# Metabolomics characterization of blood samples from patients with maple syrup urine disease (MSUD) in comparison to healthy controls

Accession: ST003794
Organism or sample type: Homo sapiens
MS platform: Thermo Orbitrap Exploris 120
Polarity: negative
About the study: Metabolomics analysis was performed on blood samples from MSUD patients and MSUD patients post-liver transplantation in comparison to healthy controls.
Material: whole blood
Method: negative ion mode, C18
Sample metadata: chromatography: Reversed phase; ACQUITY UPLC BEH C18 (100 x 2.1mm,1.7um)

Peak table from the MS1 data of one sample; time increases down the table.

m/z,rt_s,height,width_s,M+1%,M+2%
89.038,331,3.2e5,15,-,-
196.943,331,3.2e5,35,-,-
226.027,331,8.9e5,3,-,-
111.019,332,1.7e6,18,-,-
241.054,332,7.7e5,4,-,-
772.336,332,5.7e5,3,56,-
189.112,332,5.2e5,4,-,-
333.111,332,4.8e5,3,-,-
297.134,332,3.2e5,3,-,-
112.985,333,3.7e6,7,-,-
172.830,333,4.6e5,44,-,-
330.917,333,3.4e5,23,-,-
120.954,333,2.2e6,12,-,-
168.849,333,3.4e5,24,-,-
168.835,333,4.9e5,38,-,-
150.953,333,4.0e5,6,-,-
144.869,333,3.6e5,8,-,-
170.832,334,6.9e5,55,-,-
312.857,334,5.0e5,35,-,-
137.023,334,3.1e5,4,-,-
337.123,335,3.3e5,3,-,-
185.927,335,1.3e6,32,-,-
245.870,335,1.8e6,51,-,-
237.838,335,5.2e5,15,-,-
138.889,335,3.9e5,29,-,-
132.899,335,3.2e5,21,-,-
304.825,336,3.8e5,31,-,-
243.873,336,1.6e6,48,-,-
321.202,336,1.0e6,2,19,-
211.953,336,5.5e5,16,-,-
322.886,336,3.2e5,27,-,-
949.451,336,3.1e5,3,-,-
246.867,337,3.8e6,56,-,-
112.985,337,3.4e6,4,-,-
248.132,337,4.0e5,4,-,-
113.923,337,4.6e5,59,-,-
240.043,337,2.8e6,3,11,34
148.983,337,3.3e5,34,-,-
189.113,338,6.6e5,3,-,-
244.964,338,2.9e5,19,-,-
159.981,338,4.2e5,17,-,-
102.956,339,2.9e6,14,-,-
366.881,339,8.8e5,28,-,-
108.901,339,1.7e6,21,-,-
258.893,339,6.0e5,44,-,-
358.850,339,4.4e5,26,-,-
377.911,339,4.1e5,20,-,-
369.879,339,4.0e5,15,-,-
171.831,339,3.3e5,8,-,-
272.959,340,3.8e6,109,-,-
149.950,340,3.1e6,107,-,-
120.954,340,2.5e6,10,-,-
130.983,340,1.9e6,22,-,-
273.960,340,1.3e6,44,13,14
274.956,340,1.1e6,25,15,-
122.951,340,1.1e6,77,-,-
248.864,340,9.5e5,50,-,-
376.910,340,8.8e5,43,-,-
291.946,340,8.5e5,36,-,-
114.988,340,6.0e5,72,-,-
320.888,340,4.1e5,40,-,-
104.959,340,7.8e5,73,-,-
253.922,340,4.8e5,35,-,-
184.934,340,4.2e5,26,-,-
460.175,340,3.2e5,3,-,-
290.802,340,3.1e5,5,-,-
245.139,341,1.1e6,5,-,-
247.867,341,9.5e5,25,-,-
114.919,341,8.9e5,58,-,-
251.925,341,7.1e5,52,-,-
367.882,341,3.8e5,31,-,-
360.847,341,3.2e5,15,-,-
226.903,341,1.1e6,56,-,-
265.928,341,9.7e5,39,-,-
266.925,341,8.9e5,33,-,-
234.935,341,7.7e5,14,-,-
378.907,341,6.7e5,33,-,-
92.959,341,5.5e5,81,-,-
228.900,341,4.7e5,36,-,-
356.853,341,4.6e5,15,-,-
403.929,341,3.5e5,15,-,-
236.932,342,4.8e5,12,-,-
310.860,342,4.3e5,27,-,-
395.897,342,3.2e5,21,-,-
253.902,342,3.4e6,56,-,-
160.975,342,2.9e6,147,-,-
166.940,342,1.1e6,31,-,-
393.900,342,4.5e5,10,-,-
169.934,342,4.3e5,22,-,-
121.955,342,4.0e5,48,-,-
136.891,342,1.5e6,14,-,-
151.947,342,1.2e6,79,-,-
283.915,342,9.6e5,41,-,-
245.043,342,7.1e5,3,-,-
135.894,342,5.7e5,7,-,-
125.096,342,3.3e5,2,-,-
247.041,342,3.1e5,2,-,-
289.949,343,3.0e6,50,-,-
224.906,343,1.1e6,60,-,-
137.944,343,1.0e6,19,-,-
176.969,343,4.2e5,32,-,-
388.937,343,3.0e5,13,-,-
370.876,344,4.3e5,13,-,-
139.941,344,4.0e5,22,-,-
167.936,344,3.5e6,44,-,-
175.968,344,2.7e6,71,-,-
376.218,344,1.0e6,9,-,-
368.878,344,8.6e5,35,-,-
290.950,344,7.9e5,38,-,-
489.302,344,6.1e5,8,-,-
406.198,344,6.1e5,3,-,-
375.225,344,6.6e5,7,-,-
1005.994,345,3.3e5,2,59,-
225.907,345,3.2e5,14,-,-
377.221,345,3.1e5,9,-,-
374.221,345,3.1e6,9,-,-
487.305,345,2.0e6,8,27,-
315.175,345,1.8e6,3,-,-
257.896,345,6.9e5,39,-,-
880.877,345,1.8e6,2,91,-
699.805,345,7.2e5,2,56,-
891.864,345,5.5e5,2,66,-
177.966,346,4.5e5,17,-,-
243.124,346,4.0e5,9,-,-
141.867,346,3.9e5,3,-,-
89.008,346,3.3e5,47,-,-
111.019,347,1.7e6,48,-,-
401.240,347,6.3e5,9,-,-
136.862,347,5.5e5,34,-,-
514.324,347,5.2e5,8,-,-
621.243,347,4.0e5,2,-,-
145.086,347,2.5e6,2,-,-
610.253,347,1.6e6,2,68,-
160.833,347,5.5e5,8,-,-
163.001,348,5.3e5,18,-,-
162.846,348,4.6e5,6,-,-
264.867,348,4.1e5,17,-,-
160.880,349,1.3e6,22,-,-
162.830,349,5.4e5,5,-,-
542.246,349,4.0e5,2,-,-
164.873,349,3.9e5,14,-,-
138.949,349,3.3e5,39,-,-
180.899,349,7.4e5,13,-,-
190.928,349,4.9e5,13,-,-
816.830,349,3.5e5,2,-,-
150.953,349,3.1e5,7,-,-
119.946,350,2.7e6,45,-,-
129.892,350,1.8e6,66,-,-
130.086,350,1.5e6,30,-,-
272.889,350,9.0e5,9,-,-
238.835,350,8.2e5,29,-,-
94.930,350,7.3e5,33,-,-
408.206,350,6.8e5,5,-,-
169.086,350,4.1e5,5,-,-
207.909,350,4.1e5,20,-,-
168.937,350,3.9e5,21,-,-
627.299,350,3.7e5,2,-,-
311.974,350,3.5e5,21,-,-
294.796,350,3.3e5,9,-,-
566.273,350,3.2e5,6,-,-
232.843,350,2.7e6,30,27,-
216.937,350,2.3e6,96,18,48
397.114,350,7.8e5,2,-,-
343.223,350,7.2e5,2,29,-
89.039,350,3.8e5,20,-,-
166.832,351,3.5e6,22,-,-
329.190,351,2.4e6,2,19,-
526.164,351,1.2e6,2,36,-
162.799,351,1.2e6,6,-,-
262.861,351,4.3e5,8,-,-
235.924,351,3.4e5,18,-,-
173.030,351,3.0e5,26,-,-
255.070,351,1.5e6,3,-,-
162.876,351,1.2e6,7,-,-
134.883,351,1.0e6,46,-,-
263.857,351,8.7e5,7,-,-
390.195,351,5.7e5,3,-,-
302.828,351,4.9e5,26,-,-
210.902,351,4.5e5,13,-,-
106.956,351,4.1e5,22,-,-
225.812,351,3.8e5,9,-,-
112.985,351,3.7e6,17,-,-
306.939,351,3.2e6,38,28,33
263.106,351,1.9e6,2,-,-
259.863,351,1.6e6,8,25,-
273.134,351,1.3e6,2,-,-
273.886,351,1.3e6,42,-,-
237.838,351,7.4e5,9,-,-
162.830,351,6.9e5,5,-,-
159.102,351,5.8e5,2,-,-
265.103,351,5.6e5,2,-,-
186.931,351,4.2e5,3,-,-
121.949,351,3.1e5,9,-,-
255.124,351,3.1e5,3,-,-
162.878,352,8.8e5,13,-,-
93.007,352,6.8e5,229,-,-
266.864,352,5.4e5,13,-,-
196.879,352,4.6e5,10,-,-
125.096,352,4.0e5,4,-,-
353.143,352,3.6e5,4,-,-
385.223,352,3.3e5,6,-,-
224.812,352,1.4e6,10,-,-
296.910,352,1.4e6,9,30,65
201.113,352,1.3e6,3,-,-
162.801,352,1.1e6,5,-,-
182.885,352,7.1e5,14,-,-
194.956,352,7.0e5,26,-,-
233.927,352,6.4e5,15,-,-
133.886,352,6.0e5,43,-,-
163.112,352,5.6e5,3,-,-
286.881,352,4.2e5,8,-,-
162.848,352,4.1e5,5,-,-
300.831,352,3.4e5,34,-,-
236.838,353,2.5e6,31,-,-
152.972,353,1.1e6,15,-,-
222.815,353,7.8e5,9,-,-
160.833,353,6.5e5,8,-,-
96.927,353,5.4e5,21,-,-
313.111,353,4.3e5,3,-,-
227.810,353,3.3e5,9,-,-
304.765,353,3.2e5,14,-,-
411.239,353,3.2e5,10,-,-
115.039,353,3.1e5,15,-,-
343.212,353,3.0e5,18,-,-
206.908,353,2.1e6,45,-,-
261.860,353,1.8e6,9,-,-
193.959,353,7.2e5,9,-,-
228.806,353,5.9e5,9,-,-
349.198,353,5.9e5,2,-,-
321.923,353,5.2e5,2,-,-
292.799,353,4.9e5,6,-,-
254.838,353,4.6e5,13,-,-
288.879,353,4.6e5,7,-,-
183.927,353,4.0e5,14,-,-
75.008,353,3.8e5,29,-,-
284.767,353,3.4e5,12,-,-
151.873,353,3.1e5,8,-,-
209.094,354,7.7e5,14,-,-
249.834,354,5.0e5,7,-,-
258.832,354,4.7e5,9,-,-
319.926,354,4.5e5,4,-,-
283.155,354,3.9e5,3,-,-
160.851,354,3.7e5,7,-,-
244.809,354,3.3e5,11,-,-
548.262,354,2.9e5,5,-,-
156.911,354,3.1e6,46,5,65
108.901,354,2.6e6,12,-,-
208.905,354,1.8e6,37,-,-
226.809,354,1.1e6,11,-,-
227.129,354,7.2e5,6,-,-
171.102,354,6.8e5,7,-,-
251.831,354,6.3e5,9,-,-
357.061,354,4.7e5,2,-,-
243.956,354,4.2e5,13,-,-
213.113,354,4.2e5,3,-,-
355.205,354,4.1e5,2,-,-
225.113,354,3.6e5,9,-,-
181.973,354,3.2e5,3,-,-
96.969,355,8.2e5,37,-,-
197.857,355,6.1e5,8,-,-
253.828,355,5.2e5,7,-,-
162.831,355,4.8e5,5,-,-
306.762,355,4.6e5,4,-,-
282.770,355,3.8e5,8,-,-
186.931,355,3.8e5,4,-,-
357.174,355,3.0e5,5,-,-
131.889,355,1.8e6,42,-,-
269.085,355,1.8e6,3,-,-
161.902,355,5.2e5,15,-,-
367.212,355,4.3e5,6,-,-
129.018,355,3.1e5,22,-,-
371.153,355,3.0e5,9,-,-
369.228,356,1.1e6,6,28,-
215.128,356,7.5e5,3,-,-
256.835,356,6.1e5,14,-,-
246.806,356,4.6e5,15,-,-
198.876,356,4.5e5,10,-,-
367.158,356,4.5e5,5,-,-
327.127,356,4.0e5,4,-,-
314.794,356,3.6e5,13,-,-
242.176,356,3.8e6,2,18,-
667.190,356,7.5e5,4,-,-
165.128,356,4.4e5,4,-,-
305.082,356,4.0e5,2,-,-
248.803,356,3.7e5,12,-,-
76.133,356,3.5e5,4,-,-
199.859,356,3.4e5,8,-,-
90.999,356,3.3e5,4,-,-
370.177,356,3.1e5,4,-,-
707.177,357,1.5e6,4,38,23
91.018,357,7.7e5,36,-,-
371.244,357,6.2e5,5,-,-
183.138,357,5.8e5,3,-,-
209.964,357,4.3e5,6,-,-
393.228,357,4.0e5,13,-,-
278.153,357,4.0e5,2,-,-
248.080,357,3.1e5,15,-,-
184.973,357,3.0e5,18,-,-
154.969,357,9.7e5,15,-,-
208.786,357,6.3e5,17,-,-
641.210,357,4.8e5,3,-,-
127.112,357,4.4e5,4,-,-
163.956,357,3.9e5,15,-,-
229.134,357,3.8e5,3,-,-
415.263,357,3.7e5,3,-,-
329.233,358,3.1e6,4,17,-
325.033,358,3.0e6,2,23,44
393.021,358,1.2e6,2,-,-
134.036,358,8.5e5,2,-,-
456.003,358,8.4e5,3,47,68
306.059,358,8.1e5,2,-,-
344.020,358,8.0e5,2,-,-
382.992,358,7.8e5,2,-,-
147.081,358,7.7e5,2,-,-
207.066,358,7.5e5,3,-,-
428.984,358,6.4e5,3,-,-
335.062,358,6.3e5,2,-,-
430.981,358,5.7e5,2,-,-
384.989,358,5.0e5,2,-,-
164.963,358,4.5e5,7,-,-
346.954,358,4.4e5,2,-,-
197.797,358,4.0e5,9,-,-
89.039,358,3.4e5,57,-,-
195.800,358,3.1e5,5,-,-
484.024,358,3.1e5,2,-,-
336.999,358,3.1e5,2,-,-
121.028,358,3.2e6,3,-,-
177.091,358,3.2e6,2,15,-
369.042,358,3.0e6,2,19,-
289.069,358,2.3e6,2,-,-
342.023,358,1.9e6,2,-,-
385.917,358,1.4e6,2,-,-
318.998,358,1.1e6,2,-,-
295.014,358,9.3e5,2,-,-
267.087,358,6.8e5,2,-,-
172.867,358,6.0e5,24,-,-
483.022,358,5.8e5,3,-,-
365.210,358,5.0e5,3,-,-
188.035,358,4.6e5,2,-,-
144.045,358,4.2e5,2,-,-
297.011,358,3.9e5,2,-,-
77.039,358,3.1e5,2,-,-
283.101,359,2.0e6,3,-,-
325.148,359,9.1e5,4,-,-
395.243,359,4.5e5,4,-,-
209.958,359,7.4e5,9,-,-
229.144,359,6.8e5,3,-,-
267.160,359,3.8e5,2,-,-
322.736,359,3.7e5,9,-,-
311.975,359,3.3e5,6,-,-
431.170,360,6.1e5,2,-,-
341.142,360,4.7e5,8,-,-
377.232,360,3.2e5,3,-,-
185.081,360,9.1e5,3,-,-
193.086,360,6.2e5,4,-,-
327.163,360,6.0e5,6,-,-
1019.298,360,4.0e5,5,69,-
186.931,360,3.5e5,5,-,-
361.103,360,1.8e6,2,-,-
204.791,360,9.1e5,15,-,-
173.118,360,7.8e5,6,-,-
363.100,360,5.6e5,2,-,-
410.221,360,5.6e5,3,-,-
211.061,360,5.3e5,3,-,-
327.217,360,4.7e5,7,-,-
111.008,360,4.2e5,2,-,-
209.118,360,3.4e5,6,-,-
212.943,360,3.4e5,12,-,-
339.163,361,3.7e6,4,23,-
206.789,361,1.3e6,19,-,-
374.245,361,8.7e5,2,-,-
385.168,361,4.1e5,4,-,-
92.944,361,3.8e5,6,-,-
325.202,361,3.3e5,4,-,-
164.797,361,3.3e5,20,-,-
228.813,361,3.2e5,6,-,-
341.179,361,1.8e6,5,20,-
244.137,361,6.5e5,3,-,-
213.950,361,6.4e5,5,-,-
182.973,361,4.4e5,8,-,-
243.160,361,4.4e5,3,-,-
223.848,361,4.1e5,7,-,-
211.889,361,3.4e5,11,-,-
297.116,362,1.5e6,3,-,-
257.819,362,6.1e5,8,-,-
459.202,362,3.8e5,3,-,-
576.035,362,1.1e6,2,-,-
574.038,362,1.1e6,2,-,-
355.158,362,1.0e6,9,17,-
538.061,362,8.1e5,2,-,-
578.032,362,3.8e5,3,-,-
269.176,362,3.8e5,7,-,-
333.207,362,3.7e5,10,-,-
540.058,362,3.7e5,2,-,-
78.918,363,1.8e6,11,-,-
170.870,363,9.4e5,26,-,-
352.189,363,5.3e5,2,-,-
159.844,363,4.3e5,12,-,-
357.174,363,4.2e5,8,-,-
162.878,363,7.3e5,5,-,-
